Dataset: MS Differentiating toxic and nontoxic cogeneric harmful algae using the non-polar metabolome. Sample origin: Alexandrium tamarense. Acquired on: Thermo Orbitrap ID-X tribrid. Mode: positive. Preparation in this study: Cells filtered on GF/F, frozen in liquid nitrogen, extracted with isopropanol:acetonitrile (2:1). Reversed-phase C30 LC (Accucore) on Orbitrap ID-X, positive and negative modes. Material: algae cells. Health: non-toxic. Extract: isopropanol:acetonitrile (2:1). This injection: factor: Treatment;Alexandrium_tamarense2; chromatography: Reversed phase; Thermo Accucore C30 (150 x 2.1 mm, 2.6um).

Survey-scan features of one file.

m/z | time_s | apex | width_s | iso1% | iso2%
1007.873 | 242 | 1.0e6 | 4 | 81 | 33
1192.754 | 242 | 6.5e5 | 4 | 84 | -
637.483 | 242 | 6.3e5 | 5 | 46 | -
1366.970 | 242 | 6.1e5 | 3 | 46 | -
611.467 | 242 | 6.0e5 | 4 | 53 | -
561.451 | 242 | 1.8e6 | 4 | 41 | -
575.504 | 242 | 1.2e6 | 4 | 37 | -
1143.877 | 242 | 1.1e6 | 3 | 92 | 33
822.586 | 242 | 1.1e6 | 4 | 51 | -
632.492 | 242 | 1.0e6 | 4 | 36 | -
650.514 | 242 | 8.6e5 | 7 | 43 | -
649.519 | 242 | 6.9e5 | 4 | - | -
744.562 | 243 | 2.6e6 | 4 | 43 | 10
675.534 | 243 | 1.7e6 | 4 | 40 | -
606.509 | 243 | 1.6e6 | 6 | 44 | -
656.583 | 243 | 1.5e6 | 4 | 44 | -
658.508 | 243 | 1.4e6 | 4 | 61 | -
808.651 | 243 | 1.4e6 | 4 | 63 | 15
656.525 | 243 | 1.2e6 | 5 | 38 | -
842.650 | 243 | 9.2e5 | 4 | 55 | -
760.557 | 243 | 8.5e5 | 6 | 45 | -
590.478 | 243 | 6.9e5 | 6 | 36 | -
913.586 | 243 | 7.7e5 | 3 | 50 | -
654.567 | 244 | 3.2e6 | 7 | - | -
852.635 | 244 | 1.2e6 | 4 | 60 | 15
716.546 | 244 | 7.1e5 | 5 | 35 | -
640.494 | 244 | 5.7e5 | 5 | 32 | -
817.510 | 245 | 2.2e6 | 5 | 46 | 12
1194.818 | 245 | 1.4e6 | 4 | 73 | 30
752.604 | 245 | 1.9e6 | 5 | 53 | 16
1641.130 | 245 | 1.7e6 | 4 | 99 | 53
1607.077 | 245 | 1.0e6 | 4 | 81 | 43
828.635 | 245 | 6.8e5 | 3 | 42 | -
604.494 | 246 | 1.8e6 | 4 | 37 | -
591.498 | 246 | 8.0e5 | 6 | - | -
1624.103 | 246 | 6.6e5 | 4 | 80 | 55
841.590 | 246 | 5.8e5 | 5 | - | -
804.616 | 246 | 5.8e5 | 3 | - | -
674.536 | 247 | 2.6e6 | 4 | 40 | -
609.509 | 247 | 2.2e6 | 6 | 44 | 9
669.487 | 247 | 7.8e5 | 3 | 55 | -
834.667 | 247 | 7.0e5 | 4 | 32 | -
702.567 | 247 | 6.5e5 | 6 | 51 | -
626.536 | 247 | 3.7e6 | 6 | 44 | 10
687.499 | 247 | 2.4e6 | 4 | 48 | 13
1499.046 | 247 | 1.4e6 | 3 | 108 | 47
655.570 | 247 | 1.4e6 | 7 | - | -
924.692 | 247 | 1.3e6 | 6 | 80 | 20
696.614 | 247 | 1.2e6 | 7 | 41 | -
359.258 | 248 | 7.9e5 | 4 | - | -
451.462 | 248 | 7.4e5 | 3 | 36 | -
706.504 | 248 | 7.3e5 | 4 | 64 | 25
652.551 | 248 | 6.7e5 | 6 | - | -
718.562 | 248 | 6.3e5 | 6 | 63 | -
385.274 | 248 | 6.1e5 | 4 | - | -
794.578 | 248 | 3.7e6 | 4 | - | -
731.536 | 248 | 1.4e6 | 6 | 40 | -
752.544 | 248 | 1.3e6 | 4 | 42 | -
631.491 | 248 | 9.5e5 | 9 | - | -
1395.971 | 248 | 8.2e5 | 4 | 88 | 65
725.454 | 248 | 7.1e5 | 4 | 37 | -
780.562 | 249 | 1.8e6 | 3 | 63 | 25
570.488 | 249 | 5.5e5 | 4 | 45 | -
588.499 | 249 | 1.3e6 | 4 | 41 | -
708.556 | 249 | 1.1e6 | 4 | - | -
613.483 | 249 | 9.2e5 | 4 | 39 | -
367.336 | 249 | 6.1e5 | 4 | - | -
799.533 | 249 | 5.6e5 | 4 | 50 | -
658.541 | 250 | 2.0e6 | 9 | 38 | -
778.547 | 250 | 1.1e6 | 4 | 55 | -
700.551 | 250 | 1.0e6 | 6 | 37 | -
891.563 | 250 | 5.5e5 | 4 | 66 | 29
800.529 | 251 | 1.2e6 | 3 | 54 | 11
672.520 | 251 | 8.1e5 | 4 | - | -
680.582 | 251 | 5.7e5 | 7 | 55 | -
930.645 | 252 | 3.8e6 | 4 | 54 | 19
1000.724 | 252 | 2.9e6 | 4 | 66 | 23
764.625 | 252 | 1.2e6 | 4 | 45 | 10
602.478 | 252 | 8.6e5 | 6 | 50 | -
958.677 | 252 | 2.6e6 | 4 | 60 | 22
425.447 | 252 | 2.5e6 | 5 | 27 | 5
1014.739 | 252 | 1.7e6 | 4 | 76 | 24
935.601 | 252 | 7.6e5 | 4 | 77 | -
820.594 | 253 | 5.8e5 | 4 | 49 | -
628.494 | 253 | 1.9e6 | 5 | 43 | -
764.544 | 253 | 1.7e6 | 5 | 49 | 11
766.583 | 253 | 1.2e6 | 4 | 53 | -
512.551 | 253 | 8.7e5 | 4 | - | -
780.596 | 253 | 8.1e5 | 4 | 35 | -
635.465 | 254 | 2.5e6 | 8 | 44 | -
576.499 | 255 | 1.6e6 | 5 | 40 | -
1297.955 | 255 | 9.8e5 | 4 | 69 | 34
636.520 | 255 | 7.5e5 | 4 | 40 | -
790.640 | 255 | 7.3e5 | 4 | 38 | -
802.619 | 255 | 2.6e6 | 4 | 45 | 13
646.491 | 255 | 8.3e5 | 2 | - | -
569.456 | 255 | 5.8e5 | 3 | 37 | -
335.258 | 256 | 2.5e6 | 4 | 26 | -
609.449 | 256 | 2.4e6 | 6 | 41 | 10
714.588 | 256 | 2.4e6 | 4 | 44 | 9
707.536 | 256 | 2.0e6 | 6 | 66 | -
587.467 | 256 | 1.1e6 | 4 | - | -
663.499 | 257 | 4.7e6 | 4 | 49 | 11
645.488 | 257 | 1.8e6 | 4 | 52 | -
632.525 | 257 | 1.1e6 | 6 | 44 | 22
919.558 | 257 | 6.1e5 | 5 | 54 | 29
775.533 | 257 | 4.4e6 | 4 | 57 | 15
1347.971 | 257 | 2.8e6 | 5 | 107 | 52
802.619 | 257 | 2.5e6 | 6 | 48 | 14
1271.940 | 257 | 1.4e6 | 4 | 78 | 38
753.468 | 257 | 6.3e5 | 6 | 50 | -
591.498 | 257 | 6.1e5 | 3 | 47 | -
784.630 | 258 | 1.8e6 | 4 | 52 | 14
701.454 | 258 | 1.4e6 | 6 | 50 | 12
924.692 | 258 | 1.1e6 | 7 | 57 | 28
798.609 | 258 | 8.8e5 | 4 | 41 | -
827.600 | 258 | 8.2e5 | 4 | 59 | -
975.638 | 258 | 7.7e5 | 4 | 62 | -
638.608 | 258 | 6.0e5 | 5 | 50 | -
778.560 | 258 | 6.0e5 | 4 | - | -
970.683 | 258 | 4.5e6 | 4 | 62 | 19
768.635 | 258 | 2.2e6 | 4 | 48 | -
810.573 | 258 | 1.5e6 | 4 | 59 | -
690.507 | 258 | 1.2e6 | 4 | 41 | -
694.505 | 260 | 1.0e6 | 4 | - | -
651.567 | 260 | 6.9e5 | 7 | 36 | -
717.581 | 260 | 6.1e5 | 3 | 37 | -
578.514 | 260 | 8.5e5 | 7 | 44 | -
668.619 | 260 | 6.4e5 | 4 | 33 | -
602.514 | 260 | 6.3e5 | 6 | 41 | -
633.524 | 261 | 1.1e6 | 4 | 32 | -
828.635 | 261 | 2.1e6 | 4 | 57 | 15
675.571 | 261 | 1.5e6 | 4 | 34 | 26
588.466 | 262 | 2.0e6 | 5 | 39 | -
718.541 | 262 | 8.1e5 | 4 | 69 | -
1448.003 | 263 | 2.6e6 | 5 | 115 | 57
708.520 | 263 | 1.0e6 | 6 | 43 | -
1402.056 | 263 | 6.8e5 | 3 | 93 | 71
803.483 | 263 | 6.1e5 | 6 | - | -
706.541 | 263 | 2.2e6 | 4 | 51 | -
814.635 | 263 | 1.2e6 | 5 | 45 | -
762.573 | 263 | 1.1e6 | 4 | 35 | -
1443.048 | 263 | 8.6e5 | 3 | 109 | -
935.553 | 263 | 7.0e5 | 4 | 68 | -
713.514 | 264 | 4.2e6 | 4 | 56 | 12
385.274 | 264 | 3.3e6 | 4 | 29 | -
757.552 | 264 | 3.2e6 | 5 | 56 | -
695.504 | 264 | 1.6e6 | 4 | 49 | -
751.470 | 264 | 1.6e6 | 6 | 63 | 21
715.566 | 264 | 1.3e6 | 6 | 45 | -
800.619 | 264 | 9.2e5 | 4 | 61 | -
698.539 | 264 | 6.8e5 | 4 | 50 | -
894.682 | 264 | 3.3e6 | 4 | 53 | 16
1297.956 | 265 | 2.1e6 | 5 | 87 | 43
564.470 | 265 | 1.2e6 | 6 | - | -
579.510 | 265 | 6.9e5 | 5 | - | -
642.509 | 265 | 6.5e5 | 4 | 49 | -
1445.054 | 265 | 6.3e5 | 4 | - | -
1016.755 | 265 | 2.2e6 | 4 | 80 | 38
960.692 | 265 | 2.1e6 | 5 | 80 | 27
1325.003 | 265 | 1.3e6 | 4 | 95 | 50
1303.021 | 265 | 1.0e6 | 4 | 99 | 50
664.588 | 265 | 7.6e5 | 4 | - | -
1002.739 | 266 | 3.7e6 | 4 | 68 | 27
545.457 | 266 | 2.8e6 | 6 | 51 | -
614.481 | 266 | 2.3e6 | 4 | 51 | -
605.525 | 266 | 1.7e6 | 10 | 39 | -
677.619 | 266 | 1.5e6 | 3 | 36 | -
635.572 | 266 | 9.3e5 | 6 | 41 | -
594.509 | 266 | 8.8e5 | 6 | 55 | -
701.586 | 266 | 8.1e5 | 5 | 48 | -
592.650 | 266 | 7.4e5 | 4 | - | -
659.539 | 266 | 7.1e5 | 4 | - | -
540.535 | 266 | 6.2e5 | 9 | - | -
563.467 | 266 | 3.2e6 | 6 | - | -
391.284 | 266 | 2.8e6 | 35 | - | -
335.258 | 266 | 6.9e5 | 6 | - | -
691.635 | 266 | 6.2e5 | 4 | 48 | -
965.600 | 266 | 5.8e5 | 4 | - | -
745.558 | 266 | 5.7e5 | 4 | - | -
608.525 | 267 | 1.9e6 | 6 | 49 | -
761.677 | 267 | 1.6e6 | 6 | 62 | -
710.593 | 267 | 5.6e5 | 3 | 41 | -
766.560 | 268 | 4.6e6 | 6 | 40 | -
1147.909 | 268 | 4.1e6 | 5 | 72 | 28
1174.956 | 268 | 1.6e6 | 5 | 73 | 38
1180.021 | 268 | 1.5e6 | 4 | 83 | 41
1072.699 | 268 | 9.8e5 | 5 | 82 | 27
578.523 | 268 | 5.7e5 | 3 | - | -
733.645 | 268 | 1.4e6 | 6 | 67 | -
626.536 | 268 | 9.1e5 | 6 | 47 | -
679.562 | 268 | 6.6e5 | 6 | 48 | -
749.533 | 268 | 6.5e5 | 6 | 54 | -
1202.003 | 268 | 5.6e5 | 4 | 94 | 39
825.549 | 269 | 3.7e6 | 3 | 54 | 16
912.635 | 269 | 1.9e6 | 8 | 81 | -
775.549 | 269 | 1.2e6 | 4 | 40 | -
603.535 | 269 | 1.2e6 | 5 | 52 | -
577.519 | 269 | 8.0e5 | 6 | - | -
289.216 | 269 | 7.6e5 | 5 | - | -
